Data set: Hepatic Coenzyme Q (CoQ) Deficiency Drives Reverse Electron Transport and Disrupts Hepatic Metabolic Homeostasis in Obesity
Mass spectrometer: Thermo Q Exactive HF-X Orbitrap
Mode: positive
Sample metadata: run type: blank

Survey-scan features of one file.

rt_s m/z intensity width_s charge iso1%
323 292.986 1.6e4 12 - -
323 486.920 1.4e4 36 - -
323 402.883 1.3e4 7 - -
323 176.997 1.1e4 9 - -
323 260.958 9.9e3 15 - -
324 219.037 2.2e4 95 - -
326 184.046 3.5e4 91 - -
326 183.025 3.3e4 89 - -
326 322.914 2.8e4 60 - -
326 438.893 1.7e4 26 - -
326 149.060 1.5e4 12 - -
326 200.947 1.5e4 12 - -
326 359.371 1.3e4 24 - -
327 161.165 3.5e4 127 - -
327 198.951 2.9e4 100 - -
327 222.055 2.9e4 114 - -
327 183.033 2.4e4 45 - -
327 80.989 2.0e4 52 - -
327 264.986 2.0e4 92 - -
327 211.181 1.7e4 24 - -
327 174.160 1.6e4 5 - -
327 241.999 1.3e4 9 - -
327 139.942 1.3e4 31 - -
327 340.941 1.0e4 14 - -
328 140.999 4.0e4 95 - -
328 285.949 1.8e4 78 - -
328 252.207 1.4e4 22 - -
328 362.957 1.4e4 65 - -
328 381.959 1.1e4 16 - -
330 502.974 4.4e4 78 - -
330 193.131 3.5e4 114 - -
330 408.939 2.3e4 65 - -
330 314.968 2.0e4 60 - -
330 273.991 1.9e4 37 - -
330 301.984 1.8e4 45 - -
330 303.970 1.3e4 71 - -
330 106.958 1.2e4 9 - -
331 286.918 3.8e4 70 - -
331 172.944 3.7e4 95 - -
331 195.018 3.2e4 91 - -
